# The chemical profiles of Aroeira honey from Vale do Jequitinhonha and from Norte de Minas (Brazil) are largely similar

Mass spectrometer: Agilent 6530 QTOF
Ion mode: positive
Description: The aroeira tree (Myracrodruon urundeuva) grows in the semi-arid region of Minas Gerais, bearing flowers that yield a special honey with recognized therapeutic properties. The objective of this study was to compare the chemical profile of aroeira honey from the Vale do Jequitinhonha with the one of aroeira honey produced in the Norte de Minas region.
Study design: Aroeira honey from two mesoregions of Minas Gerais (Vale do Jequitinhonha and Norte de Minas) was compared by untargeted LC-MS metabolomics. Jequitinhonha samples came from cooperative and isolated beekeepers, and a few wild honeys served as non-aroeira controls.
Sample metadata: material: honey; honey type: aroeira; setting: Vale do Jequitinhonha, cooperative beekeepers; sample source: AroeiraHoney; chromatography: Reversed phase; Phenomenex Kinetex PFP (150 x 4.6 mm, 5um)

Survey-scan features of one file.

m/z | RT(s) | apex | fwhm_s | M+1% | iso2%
240.942 | 612 | 3.2e3 | 278 | - | -
207.032 | 612 | 1.1e3 | 15 | - | -
315.157 | 613 | 2.0e3 | 8 | - | -
209.154 | 613 | 1.9e3 | 4 | - | -
329.169 | 613 | 1.8e3 | 10 | - | -
201.122 | 613 | 1.4e3 | 24 | - | -
125.095 | 613 | 1.4e3 | 7 | - | -
495.240 | 613 | 1.1e3 | 4 | - | -
233.079 | 613 | 9.4e2 | 8 | - | -
261.122 | 613 | 1.5e3 | 7 | - | -
249.146 | 613 | 1.4e3 | 5 | - | -
181.085 | 613 | 1.3e3 | 5 | - | -
137.061 | 613 | 1.2e3 | 13 | - | -
367.127 | 613 | 1.1e3 | 4 | - | -
321.095 | 613 | 9.3e2 | 9 | - | -
244.942 | 614 | 1.9e3 | 34 | - | -
382.149 | 614 | 1.2e3 | 29 | - | -
223.064 | 614 | 1.0e3 | 5 | - | -
446.796 | 614 | 1.0e3 | 9 | - | -
420.156 | 615 | 2.6e3 | 4 | 39 | -
241.099 | 615 | 1.6e3 | 2 | - | -
353.154 | 615 | 1.1e3 | 11 | - | -
243.942 | 615 | 1.0e3 | 35 | - | -
153.130 | 615 | 9.7e2 | 5 | - | -
273.100 | 615 | 1.1e3 | 4 | - | -
150.125 | 616 | 1.5e3 | 17 | - | -
269.128 | 616 | 1.5e3 | 7 | - | -
348.107 | 616 | 1.4e3 | 4 | - | -
323.139 | 616 | 1.4e3 | 4 | - | -
257.134 | 616 | 9.5e2 | 9 | - | -
159.068 | 617 | 2.8e3 | 4 | - | -
147.117 | 617 | 1.7e3 | 6 | - | -
135.117 | 617 | 1.4e3 | 6 | - | -
306.113 | 617 | 1.1e3 | 4 | - | -
147.081 | 617 | 1.0e3 | 3 | - | -
161.131 | 617 | 1.0e3 | 5 | - | -
135.044 | 617 | 3.7e3 | 10 | - | -
439.186 | 617 | 2.0e3 | 4 | 31 | -
149.058 | 617 | 1.7e3 | 4 | - | -
297.097 | 617 | 1.5e3 | 9 | - | -
123.117 | 617 | 1.3e3 | 24 | - | -
351.139 | 617 | 1.3e3 | 3 | - | -
369.146 | 617 | 1.3e3 | 5 | - | -
399.223 | 617 | 1.2e3 | 5 | - | -
166.961 | 617 | 1.2e3 | 3 | - | -
311.143 | 617 | 9.8e2 | 6 | - | -
189.127 | 618 | 2.0e3 | 5 | - | -
165.128 | 618 | 1.8e3 | 6 | - | -
416.249 | 618 | 1.8e3 | 4 | - | -
100.932 | 618 | 1.6e3 | 14 | - | -
293.127 | 618 | 1.1e3 | 6 | - | -
475.210 | 618 | 1.0e3 | 7 | - | -
356.178 | 618 | 1.8e3 | 7 | - | -
363.113 | 618 | 1.1e3 | 6 | - | -
179.144 | 618 | 9.8e2 | 5 | - | -
110.070 | 619 | 1.2e3 | 9 | - | -
309.122 | 619 | 1.2e3 | 5 | - | -
167.107 | 619 | 1.0e3 | 6 | - | -
304.189 | 619 | 9.5e2 | 5 | - | -
185.109 | 619 | 1.6e3 | 3 | - | -
179.069 | 619 | 1.3e3 | 9 | - | -
217.109 | 619 | 1.0e3 | 4 | - | -
349.100 | 620 | 3.2e3 | 26 | - | -
356.112 | 620 | 2.5e3 | 5 | - | -
270.114 | 620 | 1.1e3 | 3 | - | -
207.035 | 620 | 1.0e3 | 7 | - | -
271.203 | 620 | 9.5e2 | 3 | - | -
367.131 | 620 | 2.6e3 | 7 | - | -
391.282 | 620 | 1.3e3 | 15 | - | -
367.128 | 621 | 2.9e3 | 4 | - | -
137.964 | 621 | 1.0e3 | 6 | - | -
429.242 | 621 | 9.3e2 | 12 | - | -
347.083 | 621 | 2.7e3 | 7 | - | -
435.183 | 621 | 1.1e3 | 4 | - | -
349.180 | 621 | 9.3e2 | 5 | - | -
241.102 | 622 | 1.5e3 | 4 | - | -
350.107 | 622 | 1.1e3 | 12 | - | -
306.205 | 622 | 9.3e2 | 4 | - | -
261.126 | 622 | 1.8e3 | 11 | - | -
383.124 | 622 | 1.2e3 | 3 | - | -
144.079 | 623 | 9.9e2 | 8 | - | -
533.220 | 623 | 9.8e2 | 6 | - | -
283.109 | 623 | 2.7e3 | 5 | - | -
395.159 | 623 | 1.3e3 | 3 | 40 | -
215.125 | 623 | 1.2e3 | 9 | - | -
279.160 | 624 | 1.2e3 | 25 | - | -
179.141 | 624 | 1.1e3 | 3 | - | -
365.103 | 624 | 1.1e3 | 8 | - | -
110.068 | 624 | 9.8e2 | 6 | - | -
128.142 | 624 | 9.5e2 | 19 | - | -
109.075 | 624 | 1.9e3 | 17 | - | -
165.127 | 624 | 1.5e3 | 4 | - | -
267.119 | 624 | 1.4e3 | 5 | - | -
414.269 | 624 | 1.2e3 | 25 | - | -
350.101 | 624 | 1.1e3 | 10 | - | -
369.063 | 624 | 1.0e3 | 13 | - | -
149.115 | 624 | 9.3e2 | 6 | - | -
149.096 | 625 | 3.3e3 | 6 | - | -
123.081 | 625 | 2.9e3 | 5 | - | -
266.117 | 625 | 2.6e3 | 5 | - | -
121.100 | 625 | 2.4e3 | 9 | - | -
119.086 | 625 | 1.8e3 | 6 | - | -
207.099 | 625 | 1.5e3 | 6 | - | -
389.178 | 625 | 1.2e3 | 3 | - | -
131.085 | 625 | 1.1e3 | 16 | - | -
288.119 | 625 | 1.0e3 | 8 | - | -
126.967 | 625 | 1.0e3 | 5 | - | -
185.072 | 625 | 2.0e3 | 5 | - | -
261.046 | 625 | 1.1e3 | 18 | - | -
217.036 | 625 | 9.7e2 | 4 | - | -
133.101 | 626 | 1.5e3 | 4 | - | -
257.138 | 626 | 1.3e3 | 5 | - | -
503.305 | 626 | 1.3e3 | 4 | - | -
321.094 | 626 | 1.2e3 | 7 | - | -
407.224 | 626 | 1.2e3 | 5 | - | -
520.337 | 626 | 1.1e3 | 5 | - | -
273.184 | 626 | 1.0e3 | 9 | - | -
348.083 | 626 | 9.4e2 | 3 | - | -
313.176 | 626 | 1.5e3 | 8 | - | -
303.148 | 626 | 1.4e3 | 4 | - | -
161.058 | 626 | 1.1e3 | 3 | - | -
195.033 | 627 | 2.9e3 | 9 | - | -
371.156 | 627 | 2.0e3 | 5 | - | -
219.060 | 627 | 1.7e3 | 8 | - | -
211.006 | 627 | 1.6e3 | 3 | - | -
285.224 | 627 | 1.2e3 | 5 | - | -
235.025 | 627 | 1.2e3 | 6 | - | -
313.172 | 627 | 1.2e3 | 8 | - | -
189.127 | 627 | 2.7e3 | 8 | - | -
273.100 | 627 | 1.8e3 | 6 | - | -
356.178 | 627 | 1.7e3 | 7 | - | -
124.991 | 627 | 1.5e3 | 5 | - | -
387.128 | 627 | 1.2e3 | 5 | - | -
137.060 | 627 | 1.0e3 | 7 | - | -
123.117 | 628 | 3.8e3 | 5 | - | -
343.172 | 628 | 2.0e3 | 4 | - | -
287.110 | 628 | 1.7e3 | 11 | - | -
248.131 | 628 | 1.2e3 | 4 | - | -
377.214 | 628 | 1.1e3 | 12 | - | -
197.070 | 628 | 2.0e3 | 9 | - | -
393.106 | 628 | 1.8e3 | 4 | - | -
315.157 | 628 | 1.8e3 | 12 | - | -
312.165 | 628 | 1.5e3 | 6 | - | -
328.142 | 628 | 1.3e3 | 4 | - | -
291.115 | 628 | 9.4e2 | 3 | - | -
229.016 | 629 | 1.7e3 | 4 | - | -
167.062 | 629 | 1.6e3 | 8 | - | -
387.155 | 629 | 1.2e3 | 8 | - | -
111.090 | 629 | 1.1e3 | 6 | - | -
125.060 | 629 | 1.1e3 | 3 | - | -
138.090 | 629 | 1.8e3 | 10 | - | -
152.903 | 629 | 1.2e3 | 11 | - | -
179.069 | 629 | 1.0e3 | 3 | - | -
353.305 | 629 | 9.6e2 | 4 | - | -
150.127 | 630 | 1.5e3 | 40 | - | -
279.159 | 630 | 1.2e3 | 4 | - | -
200.060 | 630 | 2.4e3 | 11 | - | -
383.136 | 630 | 2.1e3 | 6 | - | -
151.112 | 630 | 1.1e3 | 17 | - | -
273.181 | 630 | 9.8e2 | 6 | - | -
329.173 | 631 | 2.2e3 | 18 | - | -
355.130 | 631 | 1.8e3 | 4 | - | -
297.242 | 631 | 1.5e3 | 7 | - | -
374.198 | 631 | 1.2e3 | 3 | - | -
539.267 | 631 | 1.2e3 | 6 | - | -
349.181 | 631 | 9.7e2 | 11 | - | -
197.049 | 631 | 3.0e3 | 8 | - | -
249.147 | 631 | 1.9e3 | 4 | - | -
209.153 | 631 | 1.8e3 | 4 | - | -
125.096 | 631 | 1.2e3 | 12 | - | -
159.081 | 631 | 9.8e2 | 6 | - | -
209.115 | 632 | 3.1e3 | 15 | - | -
329.168 | 632 | 1.5e3 | 5 | - | -
167.035 | 632 | 1.5e3 | 11 | - | -
133.926 | 632 | 1.3e3 | 5 | - | -
139.006 | 632 | 1.1e3 | 12 | - | -
191.143 | 632 | 9.5e2 | 4 | - | -
199.064 | 633 | 2.0e3 | 7 | - | -
305.159 | 633 | 1.0e3 | 6 | - | -
119.088 | 633 | 1.0e3 | 5 | - | -
134.893 | 633 | 1.4e3 | 10 | - | -
213.067 | 633 | 1.1e3 | 7 | - | -
123.097 | 634 | 2.8e3 | 3 | - | -
267.115 | 634 | 1.7e3 | 9 | - | -
303.178 | 634 | 1.7e3 | 15 | - | -
371.164 | 634 | 1.5e3 | 11 | - | -
155.070 | 634 | 1.3e3 | 6 | - | -
133.066 | 634 | 1.1e3 | 3 | - | -
369.145 | 634 | 1.0e3 | 5 | - | -
255.268 | 634 | 9.9e2 | 7 | - | -
217.107 | 635 | 2.3e3 | 7 | - | -
311.135 | 635 | 1.0e3 | 6 | - | -
281.092 | 636 | 2.1e3 | 5 | - | -
245.078 | 636 | 1.1e3 | 15 | - | -
307.114 | 636 | 1.1e3 | 8 | - | -
173.080 | 636 | 3.4e3 | 7 | - | -
239.129 | 636 | 1.3e3 | 12 | - | -
339.136 | 637 | 2.6e3 | 6 | - | -
210.125 | 637 | 1.3e3 | 16 | - | -
251.125 | 637 | 2.9e3 | 4 | - | -
